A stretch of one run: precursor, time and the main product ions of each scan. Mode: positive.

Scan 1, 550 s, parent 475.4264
81.0719 : 76; 98.9876 : 232; 115.0783 : 62; 121.0140 : 97; 135.1215 : 92; 137.1331 : 68; 153.0040 : 81; 155.0174 : 238; 168.0669 : 65; 168.0850 : 62; 171.0135 : 1000; 172.0129 : 316; 173.0123 : 138; 188.0607 : 81; 195.1261 : 86; 219.1436 : 89; 226.2502 : 86; 237.1504 : 76; 239.1229 : 149; 240.1181 : 113; 281.2567 : 95; 285.2568 : 89; 307.0228 : 68; 389.3193 : 68; 391.3065 : 130; 415.3585 : 70; 431.3564 : 92; 435.3561 : 70; 449.1671 : 65; 459.4303 : 65; 460.2862 : 135; 460.4459 : 95; 472.3392 : 76; 473.1973 : 116; 473.3488 : 111; 473.4376 : 243

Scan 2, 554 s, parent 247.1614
124.0865 : 1000; 125.0922 : 91; 148.0870 : 119; 165.1150 : 93; 247.1654 : 134

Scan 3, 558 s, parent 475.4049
87.0451 : 70; 89.0547 : 67; 98.9838 : 292; 137.0071 : 80; 139.0020 : 58; 139.0219 : 159; 139.0827 : 116; 155.0215 : 277; 156.0230 : 65; 156.9909 : 60; 171.0148 : 1000; 172.0138 : 140; 172.0469 : 51; 173.0147 : 120; 173.0907 : 99; 179.1528 : 65; 189.0241 : 157; 190.0346 : 51; 198.9879 : 55; 201.0045 : 67; 223.1214 : 308; 237.2263 : 65; 239.1158 : 84; 281.2248 : 51; 391.3104 : 72; 392.3055 : 63; 403.2368 : 72; 431.3586 : 120; 439.2468 : 51; 459.2978 : 67; 459.4302 : 145; 472.8808 : 48; 473.2662 : 87; 473.3012 : 48; 473.3653 : 51; 475.4043 : 337

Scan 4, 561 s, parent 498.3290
77.0610 : 71; 87.0453 : 379; 97.1030 : 62; 98.1025 : 75; 98.9839 : 167; 117.0939 : 83; 121.0157 : 91; 121.0622 : 58; 125.1126 : 67; 133.0826 : 65; 147.0670 : 62; 153.0021 : 111; 153.9978 : 99; 155.1405 : 58; 157.9986 : 83; 171.0126 : 754; 174.0344 : 123; 190.0329 : 69; 191.1236 : 58; 203.1280 : 127; 221.1451 : 79; 223.1126 : 165; 237.2121 : 65; 239.1129 : 129; 254.2446 : 89; 261.1689 : 79; 279.1955 : 67; 294.3082 : 60; 391.3058 : 77; 453.3029 : 62; 475.4014 : 1000; 476.4013 : 256; 477.4019 : 258; 495.5711 : 165; 496.4670 : 69; 498.3235 : 270

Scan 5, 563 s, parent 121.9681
121.9681 : 1000; 122.1005 : 163

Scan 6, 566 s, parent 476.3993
98.9901 : 60; 116.9647 : 69; 122.9940 : 58; 129.9259 : 100; 137.0076 : 104; 139.0034 : 72; 150.1347 : 56; 151.1248 : 62; 153.0048 : 113; 155.0173 : 312; 171.0137 : 1000; 171.1385 : 62; 172.0145 : 153; 172.9810 : 76; 173.0124 : 81; 174.1054 : 51; 179.1693 : 113; 189.0250 : 176; 222.2298 : 46; 223.1198 : 324; 225.0468 : 56; 239.1078 : 93; 253.1490 : 69; 253.2099 : 49; 283.2658 : 56; 319.2669 : 46; 334.3266 : 51; 339.1894 : 100; 393.3109 : 46; 407.2976 : 81; 431.3466 : 67; 435.3515 : 51; 473.3362 : 139; 473.4484 : 95; 473.7696 : 81; 474.4832 : 95

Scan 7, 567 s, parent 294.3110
95.0903 : 682; 96.0519 : 840; 99.0419 : 568; 127.1589 : 1000; 169.1202 : 432; 171.1408 : 522; 175.1458 : 591; 179.1468 : 522; 193.1413 : 522; 199.1616 : 454; 249.1086 : 727; 251.1781 : 454; 275.8103 : 840; 292.2220 : 500; 292.3012 : 454

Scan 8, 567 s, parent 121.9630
98.9473 : 38; 121.9660 : 1000

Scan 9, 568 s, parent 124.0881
83.0583 : 92; 124.0869 : 1000

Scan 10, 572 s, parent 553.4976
83.0890 : 141; 85.0998 : 137; 87.0397 : 189; 90.0607 : 137; 135.1104 : 137; 205.1915 : 156; 211.0047 : 160; 237.2198 : 363; 249.1326 : 151; 261.1683 : 165; 261.7065 : 137; 266.2393 : 231; 266.2576 : 269; 282.2791 : 245; 294.1923 : 156; 294.2443 : 472; 295.2400 : 151; 308.2650 : 151; 311.2672 : 670; 312.2523 : 283; 330.2832 : 203; 339.2053 : 141; 371.0981 : 354; 372.2939 : 151; 515.4952 : 255; 535.5283 : 165; 536.4811 : 170; 537.4225 : 292; 537.5176 : 141; 538.4916 : 156; 550.5056 : 198; 550.6296 : 1000; 551.3600 : 226; 551.4598 : 283; 551.6435 : 377; 553.4955 : 189

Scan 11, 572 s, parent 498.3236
87.0449 : 345; 88.0479 : 89; 137.0098 : 86; 139.0214 : 95; 146.1035 : 67; 153.0036 : 109; 155.0180 : 139; 169.1525 : 75; 171.0139 : 1000; 172.0141 : 181; 175.1376 : 75; 183.1177 : 84; 203.1266 : 86; 213.0082 : 75; 223.1187 : 72; 237.2209 : 106; 239.1149 : 206; 255.2414 : 103; 283.1678 : 84; 347.3707 : 67; 359.2145 : 67; 391.3057 : 209; 402.3519 : 75; 405.1786 : 78; 475.3188 : 95; 475.3985 : 902; 476.4081 : 396; 477.3983 : 156; 480.3874 : 103; 481.3128 : 117; 485.3468 : 86; 495.2461 : 100; 495.4660 : 70; 495.5681 : 409; 496.4349 : 72; 498.3287 : 409

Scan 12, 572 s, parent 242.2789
95.0512 : 698; 139.1214 : 1000; 142.1625 : 558; 143.0502 : 511; 184.1087 : 535; 184.2036 : 604; 202.0613 : 535; 214.1061 : 604; 216.1759 : 674; 226.1774 : 744

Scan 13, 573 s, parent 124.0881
82.0675 : 23; 83.0615 : 37; 124.0876 : 1000

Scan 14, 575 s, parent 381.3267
87.0453 : 166; 121.1032 : 31; 129.0497 : 85; 133.0878 : 40; 134.1059 : 37; 138.1382 : 37; 145.0429 : 93; 145.0794 : 48; 193.1391 : 37; 203.1275 : 30; 276.9073 : 55; 290.2830 : 39; 298.7859 : 37; 302.2056 : 33; 320.1555 : 28; 335.2697 : 63; 338.2224 : 42; 346.2651 : 43; 349.2980 : 33; 359.2036 : 27; 362.3115 : 40; 363.2439 : 25; 363.3273 : 49; 364.3144 : 36; 365.2990 : 58; 366.2949 : 28; 379.1845 : 36; 379.3370 : 66; 381.3295 : 1000

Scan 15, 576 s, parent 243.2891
77.0021 : 244; 85.1009 : 1000; 139.1210 : 317; 142.1624 : 256; 144.0538 : 329; 162.9079 : 219

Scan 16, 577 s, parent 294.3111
85.0303 : 768; 90.9765 : 558; 95.0464 : 651; 95.0846 : 419; 113.0571 : 605; 113.1002 : 512; 116.1077 : 535; 127.1128 : 907; 165.1232 : 605; 187.1489 : 605; 235.1313 : 628; 260.9804 : 628; 272.0805 : 721; 277.1491 : 1000; 277.2188 : 535; 279.1425 : 581; 279.2187 : 581; 292.2756 : 930; 292.3045 : 651

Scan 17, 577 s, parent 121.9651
82.9371 : 58; 120.0872 : 48; 121.9652 : 1000

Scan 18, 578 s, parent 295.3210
90.9788 : 71; 95.0515 : 83; 95.0881 : 142; 105.0092 : 146; 108.0513 : 183; 109.1018 : 112; 117.0695 : 162; 127.0762 : 75; 133.1039 : 212; 136.0867 : 125; 142.0783 : 150; 163.1497 : 88; 178.1308 : 83; 181.1598 : 104; 182.1937 : 71; 192.1659 : 104; 193.0843 : 67; 229.1000 : 79; 276.2018 : 75; 277.2232 : 75; 279.1260 : 100; 293.2032 : 125; 293.3076 : 150; 295.3186 : 1000

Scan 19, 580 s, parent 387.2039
131.0687 : 519; 133.0843 : 616; 136.0451 : 692; 137.0068 : 500; 148.0817 : 385; 160.1142 : 673; 189.0872 : 519; 198.0627 : 346; 198.1834 : 327; 209.1879 : 385; 215.1836 : 481; 263.1526 : 577; 289.1819 : 423; 296.2337 : 327; 338.3448 : 385; 339.3563 : 539; 341.2005 : 1000; 342.1898 : 596; 353.1566 : 327; 361.0032 : 308; 370.3195 : 404; 371.2383 : 404; 372.2239 : 481; 385.1813 : 365; 385.2532 : 692; 385.2938 : 635

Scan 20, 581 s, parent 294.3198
83.0501 : 28; 83.0853 : 48; 112.0771 : 34; 115.0821 : 47; 125.0928 : 34; 135.0796 : 32; 139.0770 : 26; 165.1249 : 34; 174.8311 : 27; 175.9415 : 26; 238.2493 : 24; 241.1957 : 35; 254.2840 : 71; 266.2849 : 28; 277.2119 : 35; 291.0517 : 27; 292.3037 : 46; 294.3167 : 1000

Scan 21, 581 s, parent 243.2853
85.1016 : 105; 126.1254 : 76; 169.0813 : 112; 185.0929 : 94; 186.2198 : 116; 202.1331 : 112; 225.1433 : 72; 243.2871 : 1000

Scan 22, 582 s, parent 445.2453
83.0894 : 113; 101.0913 : 81; 121.0988 : 72; 149.0421 : 56; 176.1432 : 69; 177.1153 : 69; 188.1493 : 81; 193.0892 : 81; 253.2482 : 110; 261.1811 : 88; 276.2440 : 81; 299.1535 : 53; 302.2592 : 72; 348.2305 : 63; 360.3196 : 53; 363.2146 : 94; 373.3876 : 81; 376.3889 : 72; 399.1456 : 81; 399.2313 : 144; 401.2257 : 53; 415.3382 : 94; 428.3912 : 75; 442.0817 : 91; 442.3276 : 60; 443.3372 : 210; 443.3870 : 100; 445.2424 : 1000

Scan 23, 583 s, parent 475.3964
98.9869 : 155; 107.0854 : 64; 117.0684 : 75; 121.0112 : 58; 137.0097 : 44; 153.0012 : 49; 155.0237 : 120; 171.0125 : 1000; 172.0223 : 117; 173.0068 : 131; 173.0317 : 47; 173.0804 : 62; 191.0347 : 69; 223.1164 : 115; 235.1504 : 64; 237.2610 : 58; 238.0566 : 44; 239.1033 : 98; 240.1158 : 49; 313.2903 : 44; 337.2749 : 51; 389.4175 : 71; 392.3123 : 49; 453.0039 : 60; 456.3710 : 42; 459.2722 : 62; 472.3256 : 73; 473.2825 : 64; 473.3250 : 53; 475.4010 : 550

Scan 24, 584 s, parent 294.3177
87.0457 : 23; 95.0488 : 34; 97.1019 : 29; 127.1073 : 36; 133.0895 : 36; 144.1028 : 54; 151.0773 : 21; 184.1209 : 29; 199.1694 : 38; 207.1330 : 29; 249.1758 : 33; 277.2198 : 56; 277.2953 : 44; 292.1582 : 26; 292.2801 : 30; 294.3157 : 1000

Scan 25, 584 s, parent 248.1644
124.0855 : 1000; 148.0881 : 163; 165.1119 : 63; 171.1604 : 44

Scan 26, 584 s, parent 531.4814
117.0510 : 96; 138.1325 : 93; 165.1428 : 111; 175.1452 : 93; 205.1992 : 90; 231.1607 : 60; 264.9826 : 75; 268.2990 : 57; 277.2564 : 78; 280.2702 : 84; 291.2329 : 57; 304.2613 : 87; 314.1264 : 96; 321.2525 : 51; 326.2684 : 54; 336.2173 : 54; 338.2418 : 93; 370.2136 : 87; 415.3660 : 69; 422.4102 : 105; 430.3760 : 63; 447.2681 : 51; 458.4635 : 51; 475.1623 : 84; 483.7492 : 66; 496.3457 : 63; 508.4305 : 102; 511.8816 : 90; 513.8496 : 63; 517.4651 : 78; 528.4376 : 63; 528.4825 : 96; 529.2734 : 90; 529.4108 : 54; 529.5195 : 72; 531.4861 : 1000

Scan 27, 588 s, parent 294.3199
89.9761 : 528; 99.0812 : 377; 101.0245 : 603; 123.1148 : 849; 143.0827 : 358; 158.9563 : 321; 162.9223 : 811; 163.0948 : 339; 175.1466 : 358; 176.9819 : 377; 181.1305 : 660; 220.1784 : 377; 225.0074 : 453; 226.9422 : 547; 259.2083 : 321; 277.2011 : 792; 277.2247 : 585; 279.2149 : 415; 292.3001 : 1000

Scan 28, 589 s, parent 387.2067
103.0350 : 479; 164.9184 : 354; 171.0170 : 542; 238.2322 : 708; 283.1567 : 542; 285.2047 : 500; 291.1392 : 458; 339.3413 : 417; 351.2015 : 396; 354.2240 : 354; 367.2660 : 479; 372.2315 : 375; 385.2404 : 1000; 385.2945 : 875; 385.3403 : 750

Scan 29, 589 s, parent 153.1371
152.1180 : 110; 152.1439 : 31; 153.1388 : 1000

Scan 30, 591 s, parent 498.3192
118.1185 : 115; 121.0166 : 67; 149.1063 : 74; 155.0253 : 151; 162.0916 : 125; 167.0649 : 70; 171.0131 : 1000; 172.0108 : 125; 173.0120 : 170; 181.0819 : 99; 181.1599 : 67; 186.1281 : 106; 203.1337 : 80; 213.2341 : 109; 233.1809 : 119; 239.1096 : 106; 241.1453 : 77; 250.2596 : 77; 296.2798 : 87; 391.3047 : 67; 399.2455 : 80; 411.9624 : 90; 413.2361 : 74; 435.2660 : 87; 435.4149 : 77; 475.4010 : 394; 476.3997 : 144; 478.4255 : 77; 481.2980 : 125; 481.4372 : 87; 483.3318 : 112; 495.2357 : 90; 495.5830 : 70; 495.8335 : 77; 496.4367 : 122; 496.5189 : 67

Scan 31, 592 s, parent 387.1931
133.0839 : 367; 177.1129 : 283; 191.1406 : 350; 283.1537 : 300; 304.9462 : 267; 335.2070 : 483; 341.1917 : 650; 353.2124 : 367; 368.3999 : 283; 369.8427 : 466; 371.2153 : 533; 385.2542 : 1000; 385.2997 : 367

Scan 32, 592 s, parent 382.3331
87.0444 : 515; 88.0487 : 98; 128.1099 : 135; 129.0500 : 307; 135.1076 : 196; 142.1706 : 159; 145.0383 : 196; 145.0892 : 166; 168.0798 : 196; 171.1401 : 129; 203.1241 : 380; 261.2688 : 129; 279.2260 : 172; 331.2681 : 104; 335.2607 : 202; 337.1943 : 141; 363.3167 : 392; 367.2101 : 135; 367.2563 : 184; 377.9987 : 98; 380.2609 : 129; 380.3000 : 98; 382.3303 : 1000

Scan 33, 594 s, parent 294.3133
91.0557 : 26; 95.0482 : 18; 95.0876 : 47; 97.0656 : 22; 127.0832 : 33; 135.0821 : 14; 157.0845 : 21; 172.0871 : 15; 177.1090 : 15; 181.0865 : 24; 195.1004 : 14; 195.1386 : 19; 201.1626 : 14; 234.2248 : 19; 239.1488 : 16; 253.1275 : 19; 260.2105 : 18; 277.2136 : 16; 278.2262 : 17; 283.9438 : 22; 292.2976 : 70; 294.3148 : 1000

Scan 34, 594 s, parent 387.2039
119.0813 : 71; 131.0682 : 71; 137.0091 : 47; 151.0908 : 53; 164.0609 : 47; 177.1284 : 74; 251.2063 : 63; 253.1377 : 61; 283.1477 : 158; 297.1845 : 71; 325.2136 : 89; 331.2686 : 87; 339.3563 : 63; 341.1765 : 84; 341.2100 : 79; 354.3114 : 55; 371.2299 : 134; 378.8887 : 61; 384.8439 : 42; 385.2266 : 58; 385.2546 : 250; 387.1982 : 1000

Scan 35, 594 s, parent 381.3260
87.0444 : 367; 101.0959 : 69; 111.0251 : 65; 111.0461 : 82; 129.0399 : 72; 133.0852 : 46; 145.0422 : 93; 156.1419 : 52; 161.0529 : 41; 191.0538 : 39; 203.0214 : 41; 203.1325 : 52; 319.2204 : 63; 319.2525 : 35; 323.2530 : 52; 335.2872 : 39; 337.2255 : 63; 338.2820 : 50; 340.0520 : 41; 347.2856 : 67; 362.7796 : 59; 363.2659 : 59; 363.3183 : 102; 379.2944 : 46; 381.3290 : 1000

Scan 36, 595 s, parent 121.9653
80.9396 : 26; 121.9665 : 1000

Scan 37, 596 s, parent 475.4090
153.0025 : 89; 155.0173 : 189; 157.0193 : 148; 170.9853 : 81; 171.0139 : 1000; 172.0165 : 89; 173.0222 : 74; 173.0312 : 115; 177.0753 : 96; 189.0185 : 141; 201.1316 : 93; 223.1195 : 156; 231.0551 : 104; 239.1102 : 300; 277.2328 : 78; 313.2755 : 81; 339.1765 : 63; 345.3226 : 81; 351.2097 : 111; 359.2522 : 104; 391.3016 : 78; 399.7934 : 93; 419.2427 : 63; 455.4032 : 111; 459.2078 : 59; 459.2824 : 67; 472.4880 : 115; 473.3085 : 244; 473.3420 : 100

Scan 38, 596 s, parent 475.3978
116.9941 : 63; 122.0962 : 83; 124.0817 : 74; 133.0829 : 85; 133.1037 : 91; 137.0043 : 91; 138.0106 : 91; 147.0840 : 63; 155.0147 : 63; 156.0219 : 94; 166.0693 : 74; 168.0677 : 88; 171.0124 : 285; 175.1458 : 63; 198.1189 : 80; 213.1530 : 80; 214.0021 : 66; 215.1610 : 66; 221.1934 : 68; 223.1170 : 131; 239.1125 : 279; 245.1851 : 83; 277.2187 : 66; 283.1865 : 68; 301.1116 : 71; 327.1930 : 94; 391.3112 : 66; 397.2652 : 80; 432.6941 : 85; 439.2528 : 137; 459.2829 : 122; 472.3324 : 197; 472.4616 : 77; 473.3036 : 271; 473.4544 : 80; 475.4019 : 1000

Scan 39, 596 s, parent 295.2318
84.0860 : 500; 85.1028 : 673; 95.0877 : 1000; 98.0989 : 635; 123.0795 : 577; 123.1150 : 481; 145.1026 : 346; 147.0591 : 423; 147.1151 : 423; 165.0927 : 442; 193.1194 : 558; 199.1311 : 577; 201.1628 : 385; 204.1046 : 519; 219.1711 : 558; 222.9747 : 500; 254.2792 : 404; 261.2191 : 423; 279.2669 : 596; 293.2903 : 538

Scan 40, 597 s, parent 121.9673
121.9657 : 1000; 122.0950 : 206

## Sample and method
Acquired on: maXis
Study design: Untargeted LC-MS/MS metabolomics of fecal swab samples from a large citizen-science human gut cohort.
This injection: run type: blank
Project: AmericanGut3K dataset
